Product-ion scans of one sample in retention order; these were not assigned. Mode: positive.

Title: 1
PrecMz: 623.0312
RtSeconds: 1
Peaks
290.9242; 16%
413.9752; 27%
415.9750; 22%
455.9910; 21%
477.9863; 53%
478.9786; 19%
540.0056; 89%
541.0016; 15%
558.0248; 43%
623.0286; 100%
//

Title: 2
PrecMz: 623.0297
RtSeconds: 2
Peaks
393.9721; 14%
455.9856; 26%
478.0018; 15%
540.0068; 78%
558.0174; 15%
623.0341; 100%
//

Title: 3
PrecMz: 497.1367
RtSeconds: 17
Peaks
437.1479; 3%
438.1546; 1%
497.1363; 100%
//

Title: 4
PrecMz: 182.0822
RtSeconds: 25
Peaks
77.0422; 10%
91.0569; 100%
92.0603; 16%
95.0515; 18%
107.0510; 68%
109.0653; 6%
117.0586; 5%
118.0626; 4%
119.0509; 15%
123.0458; 11%
136.0764; 6%
//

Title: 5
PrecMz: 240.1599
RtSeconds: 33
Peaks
91.0567; 28%
93.0717; 7%
103.0561; 7%
120.0806; 30%
121.0675; 55%
122.0694; 8%
130.0666; 39%
132.0553; 7%
133.0546; 38%
134.0600; 16%
135.0686; 9%
136.0768; 8%
148.0769; 100%
149.0794; 7%
//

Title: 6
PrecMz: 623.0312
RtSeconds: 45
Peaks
359.1012; 14%
393.9726; 14%
413.9769; 12%
415.9698; 32%
455.9846; 18%
477.9881; 31%
540.0063; 57%
541.0126; 13%
558.0128; 17%
623.0291; 100%
//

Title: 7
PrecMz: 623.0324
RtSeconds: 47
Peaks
475.9860; 21%
477.9886; 28%
540.0050; 91%
558.0104; 20%
623.0290; 100%
//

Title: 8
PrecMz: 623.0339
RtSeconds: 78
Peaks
206.9701; 13%
214.9976; 10%
331.9616; 11%
351.9582; 19%
371.9719; 10%
393.9616; 22%
415.9723; 15%
455.9909; 22%
457.9901; 10%
475.9933; 39%
477.9907; 49%
540.0038; 94%
558.0101; 44%
623.0314; 100%
//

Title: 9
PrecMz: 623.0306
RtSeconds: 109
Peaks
331.9585; 14%
393.9673; 13%
395.9666; 13%
413.9797; 12%
427.1488; 12%
456.0096; 23%
456.0427; 12%
476.0004; 30%
477.9973; 38%
539.9995; 100%
541.0091; 28%
542.1520; 13%
558.0199; 38%
623.0322; 77%
//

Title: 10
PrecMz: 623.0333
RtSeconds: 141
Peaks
120.9953; 17%
212.9298; 16%
331.9493; 21%
393.9734; 15%
411.9831; 19%
413.9658; 20%
415.9716; 39%
455.9880; 31%
476.0005; 40%
477.9895; 40%
540.0138; 100%
541.0070; 16%
558.0205; 34%
623.0312; 84%
//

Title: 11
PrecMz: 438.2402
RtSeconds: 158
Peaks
136.0756; 9%
158.1000; 8%
167.1128; 12%
195.1273; 10%
196.0368; 11%
217.0875; 10%
240.1350; 8%
256.0852; 8%
282.9676; 9%
292.9016; 9%
293.1329; 12%
326.9623; 9%
328.1251; 8%
438.2397; 100%
//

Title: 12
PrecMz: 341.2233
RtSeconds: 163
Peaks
110.0736; 100%
111.0770; 11%
129.1074; 14%
158.0935; 17%
185.1285; 26%
187.1243; 12%
200.1562; 11%
226.1401; 14%
264.1831; 14%
274.2100; 14%
280.1672; 32%
281.1669; 21%
297.1933; 12%
319.7213; 16%
//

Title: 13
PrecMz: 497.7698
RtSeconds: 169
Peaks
182.0842; 32%
209.0935; 27%
215.1348; 26%
229.1574; 39%
235.1047; 39%
240.1357; 69%
260.1996; 31%
351.1674; 36%
365.1973; 53%
369.1803; 100%
387.1948; 27%
453.2025; 65%
493.2895; 40%
497.7694; 64%
//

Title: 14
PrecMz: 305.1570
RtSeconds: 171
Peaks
84.0246; 7%
84.0840; 6%
91.0590; 9%
132.0199; 6%
144.0872; 11%
146.0598; 13%
151.0347; 10%
159.0934; 7%
164.1091; 7%
169.0483; 8%
169.0718; 6%
200.0622; 6%
220.0695; 20%
305.1567; 100%
//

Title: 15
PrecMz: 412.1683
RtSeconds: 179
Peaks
89.0647; 16%
133.0878; 24%
136.0759; 26%
155.1206; 12%
169.0652; 15%
182.0790; 14%
201.1227; 100%
202.1263; 18%
229.1219; 16%
241.1405; 16%
258.1467; 18%
333.7033; 16%
365.1498; 44%
387.2021; 12%
//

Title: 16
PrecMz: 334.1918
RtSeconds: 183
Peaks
120.0825; 19%
129.1034; 30%
136.0764; 16%
150.0652; 11%
169.1355; 11%
193.1081; 17%
195.0897; 22%
221.1465; 13%
229.1561; 16%
235.1248; 11%
239.1146; 100%
251.1097; 15%
261.1239; 12%
322.1513; 39%
//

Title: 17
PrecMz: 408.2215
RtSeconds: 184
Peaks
84.0835; 9%
129.1048; 11%
132.1036; 23%
136.0775; 18%
143.1213; 17%
189.1306; 10%
201.1218; 38%
227.1157; 8%
251.1049; 8%
272.1358; 23%
358.1836; 17%
369.1500; 8%
386.1760; 100%
387.1825; 11%
//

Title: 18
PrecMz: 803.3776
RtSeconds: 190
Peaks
389.1312; 28%
415.2520; 95%
442.2260; 39%
472.2768; 39%
555.2026; 38%
559.3025; 39%
573.2088; 27%
640.2955; 33%
650.2788; 30%
668.2850; 100%
669.2903; 44%
686.2990; 57%
687.3150; 31%
803.3755; 67%
//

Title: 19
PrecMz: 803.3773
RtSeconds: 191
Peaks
311.1343; 25%
327.2064; 22%
415.2493; 59%
424.2168; 40%
472.2747; 41%
555.2081; 46%
559.3036; 26%
573.2273; 25%
650.2718; 27%
668.2857; 89%
669.2915; 48%
686.2950; 61%
687.2990; 37%
803.3823; 100%
//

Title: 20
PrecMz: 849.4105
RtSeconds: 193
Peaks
110.0749; 5%
215.1404; 4%
348.1675; 16%
349.1859; 4%
445.2203; 8%
502.2450; 14%
503.2515; 9%
560.2534; 10%
633.3026; 5%
661.2913; 5%
808.0054; 4%
831.3964; 5%
832.4107; 5%
849.4084; 100%
//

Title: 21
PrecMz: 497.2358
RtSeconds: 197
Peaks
84.0837; 5%
110.0725; 3%
120.0824; 4%
136.0943; 5%
183.1133; 6%
212.1032; 4%
213.0853; 3%
226.1233; 4%
245.0962; 4%
267.1183; 4%
271.1317; 5%
310.1204; 4%
329.1537; 4%
497.2358; 100%
//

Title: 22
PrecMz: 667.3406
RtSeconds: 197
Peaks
120.0858; 6%
126.0570; 7%
129.1022; 9%
213.0841; 9%
230.1142; 100%
231.1190; 9%
277.1160; 8%
297.1540; 47%
298.1597; 9%
325.1505; 29%
326.1593; 11%
343.2068; 12%
410.2378; 6%
438.2254; 9%
//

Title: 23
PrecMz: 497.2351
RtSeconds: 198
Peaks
86.0952; 9%
110.0732; 9%
113.0711; 14%
129.1036; 11%
136.0782; 15%
156.0752; 9%
167.0860; 12%
186.0888; 10%
191.1269; 10%
201.1220; 9%
235.1190; 9%
243.1038; 9%
333.1465; 9%
497.2371; 100%
//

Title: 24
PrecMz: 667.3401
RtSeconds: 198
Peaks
127.0541; 6%
129.1016; 12%
215.1382; 11%
230.1119; 100%
231.1191; 9%
261.1277; 7%
297.1558; 46%
298.1661; 7%
313.1328; 6%
323.2072; 6%
325.1519; 34%
342.1941; 6%
343.1983; 9%
344.1851; 9%
//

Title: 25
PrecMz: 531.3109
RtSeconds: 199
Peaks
116.0734; 71%
120.0816; 82%
130.0680; 65%
132.1018; 60%
169.0731; 72%
171.1133; 87%
188.1137; 100%
201.1231; 67%
229.1123; 72%
240.1313; 66%
263.1367; 68%
268.1403; 76%
284.1211; 60%
528.2992; 98%
//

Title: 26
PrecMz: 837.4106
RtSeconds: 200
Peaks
172.0745; 10%
215.1403; 16%
226.1169; 10%
301.1170; 23%
386.2040; 16%
441.1737; 21%
497.2415; 14%
515.2444; 17%
623.2802; 11%
672.3234; 14%
794.3965; 17%
820.3790; 20%
821.3882; 10%
837.4058; 100%
//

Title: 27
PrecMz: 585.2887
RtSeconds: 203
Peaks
86.0973; 8%
129.1048; 11%
143.1225; 7%
201.1243; 12%
215.1373; 8%
228.1373; 9%
229.1553; 9%
244.0958; 9%
284.1195; 7%
293.1524; 7%
357.1810; 13%
541.2512; 16%
583.3490; 11%
585.2888; 100%
//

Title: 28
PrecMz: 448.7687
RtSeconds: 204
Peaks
129.1030; 12%
136.0756; 11%
157.0635; 11%
173.1319; 16%
175.0851; 10%
187.1429; 10%
201.1205; 10%
226.1535; 11%
281.1483; 10%
316.1578; 17%
327.7023; 17%
392.2225; 59%
392.7310; 20%
448.7672; 100%
//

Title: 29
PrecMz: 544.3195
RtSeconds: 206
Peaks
132.1026; 8%
133.0871; 18%
145.1001; 8%
173.0940; 27%
177.1131; 17%
199.1823; 7%
215.1386; 13%
243.1368; 10%
245.1857; 17%
302.1348; 100%
303.1375; 11%
387.2311; 10%
415.2178; 33%
416.2190; 7%
//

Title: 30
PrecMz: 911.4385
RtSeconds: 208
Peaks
231.1056; 13%
258.1450; 37%
293.1142; 18%
371.2285; 35%
422.1548; 13%
506.3043; 14%
534.2959; 27%
541.2189; 41%
635.3382; 20%
663.3309; 43%
679.2981; 14%
764.3799; 18%
792.3743; 40%
911.4403; 100%
//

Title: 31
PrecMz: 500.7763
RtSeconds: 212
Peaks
120.0812; 32%
129.1022; 19%
159.0932; 37%
171.1135; 15%
173.1282; 61%
174.1337; 19%
185.0881; 15%
201.1233; 36%
215.1385; 100%
216.1422; 14%
229.1536; 13%
263.1407; 36%
315.1802; 12%
486.2488; 12%
//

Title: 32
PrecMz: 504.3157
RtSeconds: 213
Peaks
86.0990; 25%
120.0821; 35%
129.1018; 36%
159.0934; 51%
185.0574; 34%
197.1300; 29%
201.1233; 41%
202.0816; 44%
215.1375; 34%
229.1512; 22%
230.0786; 73%
263.1398; 100%
264.1410; 24%
298.1568; 24%
//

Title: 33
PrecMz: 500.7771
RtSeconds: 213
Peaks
159.0902; 34%
173.1292; 96%
174.1333; 9%
201.1253; 27%
215.1393; 100%
216.1442; 16%
298.1561; 13%
302.1751; 16%
315.1802; 18%
341.1822; 11%
342.1813; 8%
387.2061; 9%
486.2536; 34%
487.2596; 9%
//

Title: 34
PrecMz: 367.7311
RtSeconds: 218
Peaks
110.0715; 26%
157.1340; 23%
162.1023; 9%
166.0667; 16%
173.1287; 9%
181.1092; 12%
207.1218; 15%
209.1026; 25%
235.1202; 100%
236.1318; 8%
246.1922; 8%
306.1520; 25%
307.1591; 9%
322.1864; 10%
//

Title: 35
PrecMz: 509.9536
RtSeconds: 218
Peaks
84.0836; 25%
120.0831; 53%
129.1044; 78%
186.1245; 43%
201.1242; 26%
226.1238; 23%
229.1543; 44%
230.0803; 26%
279.1694; 24%
303.2043; 26%
386.1768; 57%
416.2885; 24%
476.9363; 22%
509.9543; 100%
//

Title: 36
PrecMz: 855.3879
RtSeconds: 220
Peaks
215.1422; 26%
265.1265; 27%
274.0917; 29%
281.1541; 26%
350.1373; 52%
368.1435; 26%
531.2026; 40%
736.3349; 51%
736.8396; 45%
741.3704; 26%
765.3478; 32%
852.4477; 47%
853.4474; 50%
855.3869; 100%
//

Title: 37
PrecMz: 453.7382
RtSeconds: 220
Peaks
86.0985; 53%
113.0726; 38%
120.0829; 79%
159.1141; 44%
184.0750; 53%
185.0600; 38%
201.1242; 78%
202.0825; 52%
213.0508; 39%
230.0812; 100%
288.2032; 40%
304.1651; 34%
343.1626; 36%
417.2398; 67%
//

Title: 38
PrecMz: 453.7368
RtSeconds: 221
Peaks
86.0984; 68%
132.1074; 36%
143.0467; 46%
157.1362; 43%
184.0702; 56%
201.1261; 57%
227.1720; 37%
229.1564; 37%
230.0788; 100%
277.1175; 34%
288.1984; 57%
417.2414; 70%
451.2280; 82%
452.2274; 39%
//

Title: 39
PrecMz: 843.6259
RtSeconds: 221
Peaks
102.0592; 10%
214.0800; 9%
231.1746; 9%
486.2080; 9%
531.2542; 8%
661.3149; 13%
665.7960; 10%
677.3137; 10%
710.2224; 9%
784.3708; 8%
840.3701; 10%
840.4348; 24%
841.4662; 20%
843.6229; 100%
//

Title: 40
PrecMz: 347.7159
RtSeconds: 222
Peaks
86.0982; 14%
110.0731; 33%
120.0813; 11%
132.1038; 15%
178.1343; 30%
205.1458; 8%
223.1548; 62%
233.1398; 13%
242.1528; 14%
251.1515; 100%
252.1540; 15%
268.1762; 9%
302.1617; 21%
344.1702; 23%
//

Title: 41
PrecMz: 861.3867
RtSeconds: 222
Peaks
213.1215; 6%
366.1493; 5%
518.2876; 6%
672.2560; 4%
684.3349; 4%
684.8278; 4%
729.3950; 4%
830.1379; 6%
854.1570; 5%
855.3835; 6%
858.3240; 7%
858.5076; 5%
859.4493; 7%
861.3873; 100%
//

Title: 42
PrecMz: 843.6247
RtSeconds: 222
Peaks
213.1217; 14%
217.1173; 6%
227.0674; 6%
229.1498; 8%
230.1194; 6%
477.1486; 6%
673.2298; 6%
709.0380; 6%
803.4559; 7%
822.9330; 7%
840.3958; 12%
841.3513; 8%
841.4794; 10%
843.6296; 100%
//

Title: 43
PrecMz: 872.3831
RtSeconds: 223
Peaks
491.2311; 13%
542.2855; 8%
641.1902; 7%
642.2850; 9%
653.2919; 15%
782.3395; 8%
852.3663; 7%
855.8978; 8%
861.4170; 8%
861.8824; 11%
869.6316; 12%
869.9161; 11%
870.4595; 31%
872.3824; 100%
//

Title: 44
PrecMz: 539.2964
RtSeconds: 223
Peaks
110.0734; 30%
120.0830; 100%
132.1039; 26%
169.1337; 20%
187.1084; 21%
216.0960; 24%
229.1552; 27%
233.1674; 75%
244.0921; 20%
246.1912; 18%
259.0917; 19%
261.1631; 34%
265.1185; 19%
474.2584; 47%
//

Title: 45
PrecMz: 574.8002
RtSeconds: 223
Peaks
86.0982; 23%
166.0871; 36%
185.0935; 21%
279.1688; 21%
370.1771; 26%
406.2389; 36%
406.7384; 25%
478.2599; 34%
492.2628; 23%
498.2687; 24%
502.7722; 100%
503.2735; 36%
503.7783; 27%
574.7999; 36%
//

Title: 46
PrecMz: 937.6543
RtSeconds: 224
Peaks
276.0444; 6%
748.3592; 6%
752.2119; 6%
800.1812; 6%
841.8413; 6%
861.8859; 6%
877.8910; 6%
932.5900; 6%
933.9727; 8%
934.4255; 7%
935.3959; 8%
935.9114; 8%
935.9652; 9%
937.6523; 100%
//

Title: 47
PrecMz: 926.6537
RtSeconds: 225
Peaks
191.0249; 6%
391.1625; 5%
471.2569; 6%
587.3043; 6%
751.8817; 5%
861.6325; 9%
861.9053; 7%
906.4813; 10%
922.0096; 25%
922.5118; 6%
923.0142; 46%
924.0161; 12%
924.4402; 8%
926.6567; 100%
//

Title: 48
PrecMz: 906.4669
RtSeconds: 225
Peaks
130.0624; 2%
279.1374; 2%
325.1902; 5%
438.2267; 2%
471.2545; 6%
612.2524; 2%
678.3969; 4%
842.0910; 2%
861.3994; 4%
877.1384; 2%
892.8929; 2%
902.5053; 3%
904.4019; 2%
906.4656; 100%
//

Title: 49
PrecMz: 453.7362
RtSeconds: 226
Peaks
120.0823; 27%
173.1276; 24%
184.0708; 38%
185.0553; 32%
201.1222; 29%
202.0823; 60%
230.0760; 100%
271.1776; 25%
281.1124; 23%
288.2026; 35%
304.1612; 32%
343.1596; 22%
417.2430; 73%
451.2272; 82%
//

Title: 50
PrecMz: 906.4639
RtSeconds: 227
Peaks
325.1851; 5%
677.3951; 5%
860.8953; 7%
861.1349; 18%
861.3938; 17%
861.6400; 15%
861.8867; 13%
862.1192; 8%
870.6153; 5%
893.6386; 4%
902.5145; 6%
903.4870; 5%
904.1790; 5%
906.4651; 100%
//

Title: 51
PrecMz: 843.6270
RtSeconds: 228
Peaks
86.0999; 1%
204.0986; 1%
415.2334; 2%
459.2377; 3%
501.1813; 3%
564.2091; 1%
572.2078; 2%
573.2177; 1%
643.2578; 2%
839.1281; 2%
839.3913; 2%
841.1381; 2%
841.2794; 2%
843.6244; 100%
//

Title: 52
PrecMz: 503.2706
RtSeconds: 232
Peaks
169.0974; 38%
186.1239; 35%
197.0941; 45%
201.1236; 62%
214.1178; 78%
230.0755; 44%
288.2034; 34%
329.1434; 100%
330.1492; 21%
379.1953; 21%
397.2066; 67%
417.2443; 35%
451.2274; 32%
503.2676; 31%
//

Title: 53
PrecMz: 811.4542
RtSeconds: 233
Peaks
127.0910; 35%
136.0747; 24%
155.0818; 34%
215.1402; 25%
294.1736; 18%
323.2057; 46%
351.2013; 16%
410.2447; 17%
415.2147; 19%
567.2723; 41%
680.3574; 42%
681.3600; 24%
795.4384; 17%
811.4511; 100%
//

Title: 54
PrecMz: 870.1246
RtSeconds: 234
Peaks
279.1346; 18%
843.1272; 10%
843.3674; 22%
843.6256; 43%
843.8696; 32%
844.1230; 12%
844.3652; 18%
861.6282; 9%
866.6178; 11%
867.6255; 11%
867.8737; 15%
868.1415; 9%
868.3720; 13%
870.1199; 100%
//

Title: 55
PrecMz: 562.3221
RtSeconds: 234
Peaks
120.0827; 76%
173.1298; 68%
185.0923; 91%
201.1243; 46%
217.1358; 58%
231.1696; 39%
245.1283; 100%
280.1643; 44%
314.1490; 65%
315.1537; 27%
332.1591; 72%
415.2543; 56%
427.2327; 26%
562.3199; 50%
//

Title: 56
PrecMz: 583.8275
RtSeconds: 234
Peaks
129.1044; 28%
200.1404; 18%
226.1180; 34%
229.1527; 20%
233.1506; 39%
243.1463; 20%
398.2737; 18%
499.3317; 17%
556.7875; 37%
575.9946; 27%
581.3286; 100%
581.6605; 81%
581.9955; 37%
582.3232; 31%
//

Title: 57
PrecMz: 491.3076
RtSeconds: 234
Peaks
86.0987; 48%
102.0573; 31%
155.0818; 30%
203.1394; 100%
225.1713; 15%
256.1289; 22%
284.1245; 85%
285.1276; 17%
355.2812; 18%
366.2513; 16%
383.2757; 40%
397.2057; 24%
468.3660; 75%
486.2569; 30%
//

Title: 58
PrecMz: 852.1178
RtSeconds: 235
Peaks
511.2853; 5%
833.3884; 5%
843.1308; 7%
843.3688; 14%
843.6328; 33%
843.8668; 18%
844.1047; 8%
844.3596; 16%
848.6153; 9%
849.1251; 7%
849.3741; 6%
849.8748; 5%
850.3723; 7%
852.1165; 100%
//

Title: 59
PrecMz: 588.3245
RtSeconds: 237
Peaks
120.0833; 42%
231.0953; 30%
233.1652; 100%
234.1691; 32%
261.1621; 73%
344.1835; 36%
390.2027; 18%
457.2647; 16%
460.2475; 35%
515.7876; 15%
529.7827; 15%
573.3348; 60%
574.3362; 24%
588.3256; 52%
//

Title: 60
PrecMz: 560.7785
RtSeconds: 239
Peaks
132.1026; 26%
186.0891; 13%
213.0876; 10%
223.1082; 89%
231.1710; 28%
251.1043; 55%
252.1047; 10%
287.1359; 20%
380.1451; 100%
381.1427; 16%
398.1663; 62%
399.1658; 16%
493.2283; 24%
497.2366; 26%
//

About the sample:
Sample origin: Homo sapiens
Mass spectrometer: maXis
Sample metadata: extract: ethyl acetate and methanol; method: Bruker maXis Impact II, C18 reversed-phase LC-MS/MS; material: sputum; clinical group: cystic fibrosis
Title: Longitudinal CF Sputum Samples
